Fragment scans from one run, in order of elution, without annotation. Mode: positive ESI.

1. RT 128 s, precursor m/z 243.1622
m/z:
102.050; 123.080; 81.024; 84.035; 128.071; 124.084; 103.055; 86.051; 139.045; 123.043; 111.038; 109.025; 110.031; 226.123; 199.096; 109.060; 227.095; 169.050
height:
1.000; 0.365; 0.161; 0.124; 0.096; 0.060; 0.060; 0.059; 0.056; 0.055; 0.050; 0.049; 0.048; 0.048; 0.044; 0.044; 0.041; 0.041

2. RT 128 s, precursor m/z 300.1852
m/z:
110.031; 123.041; 89.016; 133.050; 124.049; 253.092; 144.014; 281.089; 122.033; 86.051; 177.083; 161.065; 221.111; 163.067; 282.076; 139.064; 125.033; 141.995
height:
1.000; 0.872; 0.703; 0.471; 0.454; 0.355; 0.336; 0.296; 0.218; 0.183; 0.124; 0.117; 0.115; 0.112; 0.110; 0.110; 0.103; 0.094

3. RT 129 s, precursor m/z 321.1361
m/z:
303.125; 319.122; 321.139; 319.160; 304.128; 261.111; 123.042; 122.032; 170.052; 301.112; 120.043; 227.094; 161.067; 305.133; 262.118; 128.034; 185.069; 110.028
height:
1.000; 0.401; 0.262; 0.155; 0.145; 0.141; 0.089; 0.043; 0.042; 0.040; 0.036; 0.035; 0.034; 0.030; 0.029; 0.029; 0.028; 0.028

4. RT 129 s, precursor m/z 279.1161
m/z:
147.059; 123.042; 110.031; 124.049; 148.061; 137.048; 144.013; 204.087; 253.092; 221.117; 122.033
height:
1.000; 0.316; 0.161; 0.156; 0.100; 0.042; 0.035; 0.031; 0.028; 0.027; 0.020

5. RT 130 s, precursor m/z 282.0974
m/z:
123.042; 124.049; 110.032; 253.092; 221.116; 137.047; 148.061; 147.058; 144.014; 204.088; 122.033; 89.016; 125.053; 223.078; 133.050; 82.007; 139.063; 249.114
height:
1.000; 0.638; 0.453; 0.178; 0.106; 0.089; 0.088; 0.081; 0.070; 0.063; 0.049; 0.045; 0.042; 0.041; 0.035; 0.033; 0.033; 0.030

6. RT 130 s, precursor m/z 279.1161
m/z:
147.058; 123.042; 110.032; 124.049; 148.061; 144.013; 253.092; 137.047; 221.116; 122.033; 204.086; 132.031; 82.007; 174.074; 107.020; 125.050
height:
1.000; 0.624; 0.350; 0.334; 0.104; 0.071; 0.065; 0.055; 0.051; 0.044; 0.040; 0.034; 0.027; 0.023; 0.022; 0.021

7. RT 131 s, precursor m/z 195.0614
m/z:
138.031; 195.062; 110.032; 123.006; 133.066; 139.035; 105.028; 150.936; 83.016; 108.998; 107.042; 131.050; 91.012; 68.996; 95.011; 161.063; 134.025; 135.081
height:
1.000; 0.388; 0.224; 0.125; 0.103; 0.086; 0.061; 0.050; 0.048; 0.044; 0.041; 0.029; 0.027; 0.026; 0.025; 0.023; 0.023; 0.021

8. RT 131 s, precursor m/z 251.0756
m/z:
210.045; 251.076; 220.053; 179.023; 192.032; 183.030; 211.047; 221.056; 165.018; 180.026; 178.015; 152.007; 212.042; 203.024; 219.046; 135.030; 234.048; 222.051
height:
1.000; 0.606; 0.567; 0.380; 0.171; 0.161; 0.074; 0.054; 0.047; 0.041; 0.038; 0.031; 0.029; 0.026; 0.025; 0.024; 0.023; 0.022

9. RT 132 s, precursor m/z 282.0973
m/z:
123.042; 124.049; 110.031; 253.091; 221.116; 137.047; 144.013; 204.088; 139.063; 223.077; 249.114; 125.052; 254.096; 111.034; 122.033; 82.007
height:
1.000; 0.598; 0.476; 0.182; 0.144; 0.121; 0.080; 0.074; 0.045; 0.040; 0.037; 0.036; 0.030; 0.029; 0.029; 0.021

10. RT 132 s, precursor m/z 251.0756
m/z:
210.045; 220.054; 251.076; 179.023; 192.033; 183.030; 123.042; 221.057; 234.048; 211.047; 152.009; 180.028; 165.020; 212.042; 91.011; 178.013; 135.031; 233.064
height:
1.000; 0.624; 0.594; 0.434; 0.178; 0.123; 0.071; 0.067; 0.061; 0.058; 0.054; 0.052; 0.049; 0.042; 0.041; 0.040; 0.040; 0.039

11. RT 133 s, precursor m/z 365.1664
m/z:
347.155; 365.167; 348.158; 363.151; 345.139; 305.142; 122.034; 349.161; 120.044; 123.042
height:
1.000; 0.489; 0.180; 0.165; 0.055; 0.052; 0.033; 0.032; 0.028; 0.025

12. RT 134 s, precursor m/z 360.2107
m/z:
86.999; 305.140; 345.138; 122.034; 131.035; 89.015; 123.042; 86.052; 303.124; 102.998; 110.030; 128.035; 124.050; 133.050; 360.207; 120.042; 163.080; 358.186
height:
1.000; 0.352; 0.267; 0.217; 0.188; 0.182; 0.154; 0.149; 0.125; 0.124; 0.123; 0.120; 0.117; 0.115; 0.107; 0.104; 0.093; 0.087

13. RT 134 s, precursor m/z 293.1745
m/z:
202.082; 102.050; 145.015; 123.080; 81.024; 293.176; 84.036; 203.085; 128.071; 193.113; 124.083; 291.121; 122.033; 228.100; 291.156; 284.169; 99.002; 120.043
height:
1.000; 0.529; 0.407; 0.359; 0.121; 0.103; 0.102; 0.092; 0.076; 0.069; 0.059; 0.058; 0.053; 0.052; 0.050; 0.049; 0.048; 0.044

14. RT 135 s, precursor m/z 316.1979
m/z:
212.139; 132.009; 102.050; 110.032; 123.041; 106.025; 120.044; 150.025; 123.080; 86.052; 314.171; 122.032; 84.036; 124.049; 109.061; 213.144; 256.075; 135.045
height:
1.000; 0.999; 0.410; 0.355; 0.237; 0.237; 0.203; 0.193; 0.189; 0.187; 0.180; 0.179; 0.179; 0.171; 0.146; 0.144; 0.135; 0.133

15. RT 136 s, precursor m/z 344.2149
m/z:
89.016; 133.050; 342.141; 177.084; 327.186; 110.030; 123.043; 342.177; 134.053; 122.034; 187.060; 84.036; 120.042; 87.001; 283.158; 136.040; 90.020; 132.029
height:
1.000; 0.897; 0.250; 0.242; 0.128; 0.109; 0.105; 0.094; 0.087; 0.078; 0.075; 0.073; 0.072; 0.066; 0.062; 0.061; 0.059; 0.055

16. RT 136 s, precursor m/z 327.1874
m/z:
89.016; 195.112; 133.050; 139.041; 123.042; 163.080; 120.043; 146.048; 191.054; 122.034; 164.041; 136.042; 106.024; 95.007; 325.203; 86.052; 159.085; 125.023
height:
1.000; 0.659; 0.638; 0.432; 0.388; 0.256; 0.215; 0.195; 0.177; 0.176; 0.175; 0.158; 0.149; 0.147; 0.145; 0.144; 0.141; 0.139

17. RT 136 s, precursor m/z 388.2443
m/z:
133.050; 89.016; 87.000; 123.041; 386.174; 122.034; 86.052; 129.066; 110.031; 120.043; 124.048; 107.045; 386.214; 177.082; 253.089; 136.042; 134.053; 131.036
height:
1.000; 0.892; 0.482; 0.450; 0.448; 0.405; 0.378; 0.352; 0.350; 0.260; 0.244; 0.236; 0.229; 0.193; 0.193; 0.172; 0.149; 0.145

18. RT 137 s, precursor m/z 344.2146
m/z:
89.016; 133.051; 202.081; 177.081; 145.016; 342.140; 123.041; 187.058; 120.043; 110.033; 122.033; 86.052; 86.999; 246.025; 327.187; 123.078; 171.061; 81.025
height:
1.000; 0.504; 0.300; 0.166; 0.164; 0.155; 0.145; 0.132; 0.129; 0.107; 0.102; 0.096; 0.087; 0.079; 0.076; 0.074; 0.070; 0.066

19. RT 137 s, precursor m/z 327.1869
m/z:
195.111; 139.040; 89.017; 123.041; 106.025; 120.044; 146.047; 125.022; 86.051; 132.029; 177.097; 145.068; 163.081; 129.065; 191.052; 136.039; 325.153; 164.039
height:
1.000; 0.576; 0.251; 0.246; 0.237; 0.222; 0.211; 0.201; 0.190; 0.188; 0.180; 0.178; 0.177; 0.171; 0.151; 0.144; 0.143; 0.142

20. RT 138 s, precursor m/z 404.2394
m/z:
86.999; 349.172; 133.051; 89.016; 120.044; 347.155; 102.997; 389.167; 122.033; 123.042; 131.035; 110.032; 86.052; 113.019; 177.081; 402.216; 129.063; 124.046
height:
1.000; 0.552; 0.497; 0.450; 0.363; 0.357; 0.352; 0.343; 0.341; 0.324; 0.276; 0.198; 0.184; 0.168; 0.166; 0.165; 0.142; 0.136

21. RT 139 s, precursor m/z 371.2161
m/z:
89.016; 133.050; 177.084; 123.042; 122.033; 86.999; 120.043; 86.051; 110.030; 129.034; 369.199; 171.087; 126.997; 135.045; 157.070; 109.025; 136.041; 278.083
height:
1.000; 0.800; 0.209; 0.208; 0.142; 0.120; 0.106; 0.093; 0.081; 0.070; 0.069; 0.068; 0.067; 0.066; 0.065; 0.065; 0.064; 0.061

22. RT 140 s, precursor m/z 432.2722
m/z:
133.050; 89.016; 122.034; 177.083; 86.052; 86.999; 430.213; 123.043; 124.050; 120.043; 110.031; 253.096; 221.113; 415.242; 167.059; 185.136; 216.098; 72.033
height:
1.000; 0.805; 0.369; 0.273; 0.203; 0.190; 0.171; 0.155; 0.112; 0.110; 0.095; 0.090; 0.085; 0.078; 0.077; 0.073; 0.066; 0.065

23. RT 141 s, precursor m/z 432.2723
m/z:
133.050; 89.016; 177.082; 122.034; 415.248; 86.052; 87.000; 110.032; 123.042; 430.209; 255.093; 124.049; 167.059; 221.114; 134.054; 102.999; 312.123; 120.043
height:
1.000; 0.692; 0.329; 0.208; 0.104; 0.086; 0.076; 0.076; 0.072; 0.065; 0.064; 0.060; 0.059; 0.058; 0.056; 0.052; 0.048; 0.048

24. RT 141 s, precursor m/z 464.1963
m/z:
464.197; 436.200; 332.147; 437.202; 449.194; 272.121; 122.034; 258.104; 407.180; 331.140; 446.188; 123.041; 120.042; 86.999; 333.151; 360.144; 418.188; 435.209
height:
1.000; 0.742; 0.290; 0.190; 0.164; 0.144; 0.125; 0.106; 0.104; 0.098; 0.086; 0.079; 0.078; 0.074; 0.071; 0.057; 0.055; 0.054

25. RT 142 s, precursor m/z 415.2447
m/z:
89.016; 202.082; 133.050; 122.034; 102.998; 137.010; 145.016; 123.040; 191.043; 148.990; 123.079; 261.057; 177.082; 216.099; 87.000; 203.086; 86.052; 134.055
height:
1.000; 0.992; 0.902; 0.871; 0.402; 0.391; 0.354; 0.319; 0.313; 0.234; 0.230; 0.212; 0.206; 0.203; 0.163; 0.131; 0.124; 0.118

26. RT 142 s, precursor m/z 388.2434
m/z:
123.042; 122.032; 313.088; 86.052; 133.051; 110.031; 386.218; 202.081; 386.171; 123.080; 120.043; 102.049; 145.018; 388.242; 87.000; 167.061; 121.063; 89.016
height:
1.000; 0.732; 0.703; 0.673; 0.673; 0.611; 0.566; 0.540; 0.510; 0.483; 0.478; 0.472; 0.458; 0.443; 0.413; 0.402; 0.395; 0.390

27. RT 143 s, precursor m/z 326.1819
m/z:
195.111; 139.041; 177.099; 163.080; 146.048; 132.030; 125.022; 326.182; 181.094; 196.116; 159.085; 97.022; 164.039; 111.040; 202.081; 140.043; 109.025; 136.041
height:
1.000; 0.729; 0.250; 0.229; 0.198; 0.190; 0.183; 0.158; 0.134; 0.113; 0.106; 0.089; 0.079; 0.076; 0.062; 0.054; 0.053; 0.053

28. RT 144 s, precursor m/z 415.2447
m/z:
122.034; 123.040; 265.094; 281.090; 89.016; 266.095; 86.052; 220.068; 229.130; 184.045; 413.140; 253.094; 133.052; 202.082; 110.032; 237.097; 135.045; 154.011
height:
1.000; 0.363; 0.107; 0.084; 0.081; 0.080; 0.077; 0.071; 0.068; 0.064; 0.060; 0.056; 0.055; 0.052; 0.051; 0.050; 0.050; 0.049

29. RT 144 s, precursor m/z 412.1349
m/z:
122.034; 265.092; 123.040; 220.067; 412.134; 154.011; 247.080; 126.000; 237.096; 273.050; 184.045; 80.999; 394.123; 266.095; 144.014
height:
1.000; 0.184; 0.174; 0.120; 0.099; 0.084; 0.073; 0.059; 0.057; 0.041; 0.041; 0.037; 0.029; 0.027; 0.021

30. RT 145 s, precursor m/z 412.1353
m/z:
122.034; 265.093; 123.040; 220.067; 412.136; 247.081; 154.011; 126.001; 237.095; 80.999; 273.051; 394.125; 266.096; 116.015; 184.046
height:
1.000; 0.198; 0.171; 0.119; 0.097; 0.088; 0.072; 0.061; 0.056; 0.034; 0.032; 0.029; 0.028; 0.028; 0.024

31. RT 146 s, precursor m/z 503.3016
m/z:
102.998; 133.050; 89.016; 122.034; 177.084; 147.032; 86.999; 123.041; 120.043; 131.034; 103.035; 207.096; 191.062; 175.069; 163.067; 86.052; 235.094; 147.068
height:
1.000; 0.563; 0.511; 0.220; 0.193; 0.183; 0.166; 0.107; 0.088; 0.076; 0.075; 0.065; 0.064; 0.061; 0.059; 0.052; 0.051; 0.051

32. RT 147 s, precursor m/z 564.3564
m/z:
133.050; 89.016; 177.083; 547.332; 86.999; 221.115; 134.054; 102.998; 122.034; 175.067; 131.035; 562.258; 564.357; 279.073; 90.020; 124.049; 123.042; 178.086
height:
1.000; 0.641; 0.393; 0.140; 0.094; 0.076; 0.074; 0.058; 0.058; 0.048; 0.047; 0.045; 0.041; 0.040; 0.040; 0.037; 0.034; 0.033

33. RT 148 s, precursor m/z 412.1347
m/z:
122.033; 123.041; 265.093; 133.050; 280.069; 410.223; 89.016; 262.059; 220.066; 412.137; 120.044; 102.999; 104.029; 109.061; 95.006; 409.212; 124.045; 187.083
height:
1.000; 0.234; 0.225; 0.213; 0.211; 0.211; 0.177; 0.167; 0.163; 0.159; 0.142; 0.134; 0.132; 0.129; 0.126; 0.126; 0.125; 0.118

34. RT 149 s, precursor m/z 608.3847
m/z:
133.050; 89.016; 177.083; 102.998; 122.034; 184.047; 331.099; 87.000; 221.115; 131.034; 591.357; 243.068; 606.326; 123.041; 134.055; 257.111; 175.066; 608.380
height:
1.000; 0.617; 0.269; 0.229; 0.169; 0.151; 0.143; 0.109; 0.096; 0.092; 0.084; 0.083; 0.081; 0.076; 0.073; 0.070; 0.068; 0.066

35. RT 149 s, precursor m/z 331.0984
m/z:
331.098; 316.072; 244.046; 211.062; 317.076; 243.038; 285.089; 315.064; 245.048; 272.079; 271.072; 313.100; 229.022; 257.072; 270.064; 229.074; 287.105; 210.055
height:
1.000; 0.300; 0.173; 0.084; 0.055; 0.045; 0.036; 0.035; 0.028; 0.026; 0.022; 0.022; 0.019; 0.016; 0.015; 0.015; 0.015; 0.014

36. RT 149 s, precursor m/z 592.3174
m/z:
102.998; 133.051; 89.015; 122.036; 177.085; 257.107; 331.108; 87.000; 120.043; 123.042; 163.076; 124.048; 131.035; 184.046; 136.040; 592.325; 590.328; 213.134
height:
1.000; 0.972; 0.477; 0.427; 0.359; 0.358; 0.326; 0.318; 0.245; 0.244; 0.206; 0.174; 0.169; 0.167; 0.159; 0.157; 0.155; 0.153

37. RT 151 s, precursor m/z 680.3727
m/z:
373.128; 102.998; 374.132; 133.050; 331.114; 313.102; 89.016; 341.100; 147.032; 177.083; 191.064; 235.096; 524.198; 375.135; 131.034; 87.000; 487.193; 680.378
height:
1.000; 0.352; 0.215; 0.211; 0.193; 0.101; 0.099; 0.096; 0.095; 0.064; 0.051; 0.048; 0.045; 0.040; 0.039; 0.038; 0.037; 0.031

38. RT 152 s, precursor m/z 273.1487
m/z:
273.149; 116.032; 214.156; 102.013; 213.053; 135.045; 105.029; 185.056; 147.083; 200.084; 188.079; 133.066; 271.131; 157.067; 212.079; 167.055; 145.067; 162.045
height:
1.000; 0.197; 0.123; 0.112; 0.060; 0.053; 0.049; 0.046; 0.041; 0.041; 0.040; 0.039; 0.039; 0.035; 0.034; 0.034; 0.034; 0.033

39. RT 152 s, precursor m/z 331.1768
m/z:
149.027; 275.110; 187.084; 169.071; 197.070; 159.085; 151.042; 157.068; 119.047; 215.087; 135.045; 145.068; 143.051; 173.066; 183.088; 107.045; 121.028; 329.178
height:
1.000; 0.673; 0.641; 0.576; 0.551; 0.521; 0.512; 0.503; 0.487; 0.479; 0.452; 0.429; 0.402; 0.400; 0.396; 0.395; 0.382; 0.378

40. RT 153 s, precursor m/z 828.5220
m/z:
133.050; 177.083; 89.016; 828.520; 811.499; 221.115; 131.034; 86.999; 175.068; 134.054; 812.501; 265.146; 219.099; 361.128; 178.088; 102.999; 309.172; 353.206
height:
1.000; 0.481; 0.372; 0.185; 0.159; 0.116; 0.115; 0.103; 0.073; 0.072; 0.056; 0.056; 0.050; 0.047; 0.043; 0.039; 0.039; 0.034

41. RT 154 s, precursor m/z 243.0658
m/z:
172.057; 216.053; 198.040; 243.067; 170.041; 145.042; 200.056; 130.029; 173.061; 199.043; 217.055; 118.027; 103.013; 157.032; 190.069; 171.045; 146.045; 197.055
height:
1.000; 0.746; 0.684; 0.488; 0.267; 0.244; 0.121; 0.115; 0.109; 0.076; 0.069; 0.059; 0.053; 0.052; 0.051; 0.037; 0.029; 0.028

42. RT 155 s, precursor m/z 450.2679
m/z:
133.051; 102.998; 89.015; 450.266; 177.083; 207.112; 448.263; 87.000; 448.215; 102.026; 163.080; 122.034; 123.042; 207.066; 447.244; 131.035; 151.044; 135.044
height:
1.000; 0.936; 0.745; 0.732; 0.439; 0.315; 0.277; 0.269; 0.256; 0.252; 0.249; 0.244; 0.243; 0.233; 0.222; 0.197; 0.197; 0.197

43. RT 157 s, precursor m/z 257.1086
m/z:
229.110; 241.075; 200.068; 242.084; 191.116; 227.058; 213.078; 199.061; 229.075; 214.086; 186.087; 201.113; 213.041; 197.058; 228.066; 177.099; 185.078; 169.056
height:
1.000; 0.945; 0.853; 0.766; 0.732; 0.723; 0.643; 0.568; 0.538; 0.537; 0.525; 0.516; 0.511; 0.472; 0.456; 0.431; 0.429; 0.414

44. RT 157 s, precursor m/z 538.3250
m/z:
538.324; 133.050; 536.319; 89.016; 257.109; 518.308; 102.998; 509.269; 104.030; 177.083; 122.033; 535.303; 535.275; 184.045; 102.026; 132.030; 519.305; 87.001
height:
1.000; 0.597; 0.575; 0.450; 0.381; 0.298; 0.279; 0.272; 0.254; 0.245; 0.178; 0.138; 0.131; 0.129; 0.120; 0.120; 0.116; 0.114

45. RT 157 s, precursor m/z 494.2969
m/z:
494.298; 265.093; 122.034; 491.193; 492.196; 465.241; 123.041; 257.110; 266.096; 237.095; 133.051; 491.274; 479.223; 220.068; 492.285; 207.114; 492.256; 102.998
height:
1.000; 0.946; 0.600; 0.503; 0.336; 0.330; 0.226; 0.222; 0.196; 0.150; 0.144; 0.122; 0.114; 0.106; 0.104; 0.096; 0.095; 0.088

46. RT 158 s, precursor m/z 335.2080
m/z:
167.040; 163.081; 209.092; 145.067; 224.118; 151.043; 135.046; 133.066; 333.201; 159.086; 257.107; 93.026; 173.067; 119.046; 157.069; 191.080; 206.104; 107.046
height:
1.000; 0.872; 0.543; 0.472; 0.472; 0.467; 0.362; 0.361; 0.342; 0.326; 0.310; 0.307; 0.296; 0.296; 0.262; 0.258; 0.244; 0.243

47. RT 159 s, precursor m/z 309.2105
m/z:
109.061; 95.043; 151.042; 119.047; 135.045; 145.068; 159.086; 133.066; 111.041; 113.057; 149.063; 131.050; 171.087; 105.030; 121.063; 167.076; 123.043; 189.100
height:
1.000; 0.320; 0.284; 0.250; 0.240; 0.239; 0.238; 0.237; 0.237; 0.232; 0.223; 0.221; 0.203; 0.196; 0.188; 0.184; 0.182; 0.177

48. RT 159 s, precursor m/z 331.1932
m/z:
331.196; 149.027; 273.094; 269.135; 329.174; 159.086; 203.081; 243.082; 177.026; 255.088; 157.070; 213.067; 199.085; 185.068; 241.075; 231.079; 135.045; 189.063
height:
1.000; 0.161; 0.159; 0.115; 0.087; 0.084; 0.081; 0.075; 0.074; 0.062; 0.053; 0.048; 0.043; 0.042; 0.039; 0.038; 0.036; 0.036

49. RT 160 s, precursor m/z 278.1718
m/z:
191.059; 233.110; 218.085; 117.031; 205.075; 105.029; 91.011; 155.054; 278.172; 179.057; 204.067; 178.049; 203.060; 129.033; 192.064; 193.075; 234.114; 115.015
height:
1.000; 0.831; 0.813; 0.773; 0.616; 0.587; 0.512; 0.448; 0.393; 0.385; 0.334; 0.329; 0.295; 0.264; 0.261; 0.184; 0.162; 0.130

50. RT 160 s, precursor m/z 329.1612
m/z:
273.094; 149.027; 269.135; 159.085; 203.081; 243.080; 177.026; 213.067; 231.080; 227.083; 121.027; 311.150; 185.068; 157.069; 189.063; 256.089; 230.071; 255.082
height:
1.000; 0.988; 0.794; 0.473; 0.464; 0.443; 0.382; 0.298; 0.286; 0.256; 0.237; 0.235; 0.227; 0.221; 0.214; 0.203; 0.200; 0.197

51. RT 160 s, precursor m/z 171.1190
m/z:
71.997; 111.005; 155.029; 128.024; 143.052; 89.027; 171.121; 129.032; 142.040; 153.038; 156.061; 155.052; 79.008; 105.029; 91.010; 81.024; 131.050; 169.051
height:
1.000; 0.453; 0.193; 0.145; 0.136; 0.133; 0.108; 0.103; 0.097; 0.093; 0.092; 0.090; 0.081; 0.074; 0.071; 0.068; 0.068; 0.067

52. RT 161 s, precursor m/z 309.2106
m/z:
109.061; 113.057; 95.043; 107.045; 123.043; 151.043; 109.025; 111.042; 135.045; 131.049; 105.029; 119.047; 133.064; 161.066; 145.069; 149.063; 137.061; 173.104
height:
1.000; 0.264; 0.202; 0.197; 0.185; 0.178; 0.154; 0.151; 0.147; 0.134; 0.132; 0.131; 0.130; 0.125; 0.122; 0.111; 0.111; 0.111

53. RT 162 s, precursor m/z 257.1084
m/z:
229.111; 241.076; 242.083; 200.069; 213.079; 201.113; 227.059; 186.088; 214.085; 213.042; 199.062; 228.065; 212.083; 191.116; 197.056; 185.081; 184.084; 229.074
height:
1.000; 0.721; 0.639; 0.615; 0.555; 0.542; 0.541; 0.539; 0.513; 0.440; 0.396; 0.378; 0.375; 0.350; 0.315; 0.304; 0.285; 0.272

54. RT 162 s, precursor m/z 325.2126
m/z:
91.011; 233.143; 86.052; 84.036; 234.146; 325.213; 92.014; 148.079; 112.036; 184.045; 161.065; 109.062; 205.107
height:
1.000; 0.849; 0.414; 0.191; 0.102; 0.080; 0.078; 0.045; 0.043; 0.025; 0.021; 0.021; 0.021

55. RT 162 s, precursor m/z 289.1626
m/z:
151.043; 233.096; 109.025; 145.068; 131.049; 173.067; 161.065; 119.048; 105.029; 147.047; 143.051; 123.043; 189.100; 215.083; 157.070; 171.087; 133.066; 189.064
height:
1.000; 0.896; 0.777; 0.737; 0.556; 0.534; 0.446; 0.446; 0.416; 0.408; 0.383; 0.365; 0.346; 0.335; 0.326; 0.311; 0.285; 0.281

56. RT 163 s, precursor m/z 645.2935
m/z:
373.129; 374.132; 257.109; 313.103; 341.100; 331.115; 278.173; 375.133; 258.109; 314.107; 315.119; 342.102; 355.116
height:
1.000; 0.221; 0.186; 0.172; 0.101; 0.049; 0.034; 0.033; 0.031; 0.028; 0.026; 0.024; 0.021

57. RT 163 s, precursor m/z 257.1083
m/z:
229.111; 241.076; 242.083; 200.068; 201.113; 227.059; 214.086; 186.087; 213.078; 199.062; 213.042; 228.066; 197.057; 185.081; 212.082; 169.058; 229.074; 184.085
height:
1.000; 0.745; 0.648; 0.617; 0.575; 0.544; 0.528; 0.520; 0.508; 0.473; 0.400; 0.373; 0.359; 0.348; 0.308; 0.292; 0.247; 0.233

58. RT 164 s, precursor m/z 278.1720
m/z:
191.059; 233.110; 117.031; 218.085; 105.029; 205.075; 155.054; 91.011; 179.057; 278.173; 204.067; 178.049; 203.060; 129.034; 192.065; 193.074; 234.114; 115.015
height:
1.000; 0.814; 0.738; 0.721; 0.571; 0.550; 0.460; 0.440; 0.390; 0.370; 0.327; 0.314; 0.285; 0.234; 0.223; 0.153; 0.133; 0.123

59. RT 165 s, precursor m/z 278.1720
m/z:
191.059; 233.110; 218.085; 117.031; 205.075; 105.029; 278.173; 155.053; 91.011; 179.057; 204.067; 178.049; 203.060; 192.064; 129.034; 193.074; 234.114; 115.016
height:
1.000; 0.935; 0.710; 0.625; 0.590; 0.505; 0.486; 0.428; 0.417; 0.364; 0.307; 0.266; 0.253; 0.244; 0.221; 0.176; 0.161; 0.122

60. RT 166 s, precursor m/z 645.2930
m/z:
373.129; 374.132; 313.103; 341.101; 278.173; 314.107; 375.134; 342.103
height:
1.000; 0.222; 0.181; 0.104; 0.076; 0.036; 0.034; 0.021

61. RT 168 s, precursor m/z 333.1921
m/z:
151.043; 135.045; 189.100; 109.061; 123.043; 147.047; 107.045; 175.083; 190.107; 119.048; 207.113; 152.046; 149.063; 173.103; 121.063; 145.067; 95.007; 133.065
height:
1.000; 0.284; 0.242; 0.148; 0.147; 0.140; 0.139; 0.123; 0.108; 0.105; 0.086; 0.081; 0.078; 0.067; 0.067; 0.066; 0.065; 0.065

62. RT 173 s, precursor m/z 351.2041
m/z:
109.061; 161.029; 135.046; 133.030; 105.029; 151.043; 137.061; 107.045; 133.066; 149.064; 177.062; 175.046; 159.050; 110.065; 179.043; 131.049; 119.048; 163.044
height:
1.000; 0.702; 0.413; 0.384; 0.306; 0.285; 0.215; 0.214; 0.198; 0.133; 0.130; 0.110; 0.105; 0.101; 0.098; 0.093; 0.086; 0.085

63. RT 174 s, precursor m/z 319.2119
m/z:
151.043; 93.027; 121.064; 109.061; 145.068; 123.043; 91.010; 143.051; 189.100; 119.047; 159.085; 105.030; 147.085; 161.065; 171.087; 121.027; 149.063; 107.045
height:
1.000; 0.762; 0.691; 0.674; 0.563; 0.520; 0.516; 0.496; 0.454; 0.431; 0.408; 0.380; 0.375; 0.366; 0.355; 0.350; 0.339; 0.322

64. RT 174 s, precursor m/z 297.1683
m/z:
159.049; 183.089; 131.049; 215.119; 156.062; 157.069; 133.065; 171.087; 143.052; 207.091; 105.029; 141.035; 169.071; 195.089; 145.067; 91.011; 222.117; 119.047
height:
1.000; 0.660; 0.639; 0.542; 0.521; 0.505; 0.485; 0.405; 0.375; 0.360; 0.359; 0.356; 0.321; 0.315; 0.297; 0.279; 0.276; 0.274

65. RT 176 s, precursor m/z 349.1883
m/z:
135.045; 109.061; 151.043; 107.045; 161.065; 159.050; 137.061; 109.025; 149.063; 133.066; 91.010; 105.029; 153.058; 119.048; 123.043; 161.029; 131.049; 159.086
height:
1.000; 0.953; 0.661; 0.616; 0.533; 0.429; 0.388; 0.369; 0.346; 0.340; 0.335; 0.335; 0.335; 0.334; 0.311; 0.295; 0.277; 0.260

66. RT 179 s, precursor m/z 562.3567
m/z:
184.046; 245.132; 289.163; 161.065; 527.318; 227.120; 133.050; 104.066; 560.332; 143.073; 121.027; 89.016; 333.195; 177.083; 189.063; 377.222; 290.167; 307.174
height:
1.000; 0.380; 0.343; 0.301; 0.212; 0.210; 0.191; 0.174; 0.151; 0.137; 0.124; 0.117; 0.100; 0.084; 0.083; 0.077; 0.076; 0.073

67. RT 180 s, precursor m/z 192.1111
m/z:
119.012; 91.011; 109.025; 192.112; 120.018; 92.014; 118.027; 100.034
height:
1.000; 0.590; 0.215; 0.100; 0.083; 0.052; 0.041; 0.025

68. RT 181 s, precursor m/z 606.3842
m/z:
456.207; 161.065; 133.050; 245.133; 289.165; 457.211; 148.042; 121.026; 102.998; 487.285; 89.015; 543.352; 165.061; 571.348; 177.083; 175.081; 205.097; 606.383
height:
1.000; 0.754; 0.669; 0.538; 0.488; 0.438; 0.418; 0.393; 0.375; 0.374; 0.325; 0.317; 0.282; 0.280; 0.276; 0.270; 0.261; 0.233

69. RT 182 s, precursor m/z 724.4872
m/z:
133.050; 177.083; 275.183; 175.082; 89.016; 724.488; 231.152; 121.027; 165.061; 161.065; 707.462; 133.029; 293.195; 257.171; 221.117; 201.102; 147.047; 111.077
height:
1.000; 0.519; 0.500; 0.491; 0.475; 0.455; 0.419; 0.411; 0.330; 0.240; 0.192; 0.162; 0.146; 0.129; 0.126; 0.122; 0.120; 0.115

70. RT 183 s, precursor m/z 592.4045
m/z:
133.051; 175.083; 219.114; 161.065; 89.016; 177.084; 133.030; 501.302; 121.027; 205.098; 275.183; 231.153; 147.047; 487.286; 165.061; 263.146; 102.998; 201.101
height:
1.000; 0.903; 0.613; 0.590; 0.448; 0.412; 0.411; 0.371; 0.351; 0.310; 0.274; 0.243; 0.241; 0.234; 0.199; 0.181; 0.149; 0.148

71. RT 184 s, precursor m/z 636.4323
m/z:
133.050; 175.082; 219.114; 545.329; 177.084; 89.016; 161.065; 133.029; 636.435; 147.047; 205.097; 263.145; 531.313; 201.102; 275.183; 121.027; 220.118; 546.334
height:
1.000; 0.946; 0.771; 0.486; 0.484; 0.463; 0.460; 0.417; 0.255; 0.227; 0.220; 0.214; 0.213; 0.197; 0.188; 0.162; 0.149; 0.149

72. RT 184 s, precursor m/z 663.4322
m/z:
175.082; 133.050; 219.114; 89.016; 133.029; 161.065; 177.084; 147.047; 201.102; 275.183; 231.151; 205.097; 263.145; 277.162; 176.086; 233.132; 86.999; 220.117
height:
1.000; 0.860; 0.659; 0.480; 0.454; 0.382; 0.344; 0.307; 0.213; 0.205; 0.188; 0.152; 0.149; 0.131; 0.123; 0.118; 0.112; 0.110

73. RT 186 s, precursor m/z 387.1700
m/z:
105.029; 98.942; 121.026; 93.027; 106.033; 385.245; 174.962; 119.010; 107.045; 145.067; 151.042; 123.043; 189.099; 103.013; 104.993; 91.011; 367.237; 173.065
height:
1.000; 0.317; 0.220; 0.090; 0.087; 0.077; 0.075; 0.050; 0.045; 0.043; 0.042; 0.040; 0.038; 0.038; 0.037; 0.036; 0.035; 0.028

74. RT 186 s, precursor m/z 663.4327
m/z:
133.050; 229.137; 89.016; 175.082; 147.047; 273.167; 277.161; 255.154; 161.065; 177.084; 187.085; 191.079; 219.116; 233.131; 213.103; 173.067; 133.030; 490.192
height:
1.000; 0.595; 0.517; 0.466; 0.446; 0.400; 0.332; 0.329; 0.314; 0.297; 0.284; 0.262; 0.238; 0.230; 0.211; 0.204; 0.192; 0.153

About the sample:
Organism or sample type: Pseudo-nitzschia multistriata
Mass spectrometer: impact HD
Preparation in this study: Cells dried and extracted with methanol; supernatants extracted by C18 solid phase extraction and eluted with methanol. UPLC Kinetex C18 column, Bruker Maxis Impact Q-TOF, ESI positive mode.
Extract: methanol; C18 solid phase extraction
Material: culture supernatant (exometabolome)
Dataset: Pseudo-nitzschia multistriata
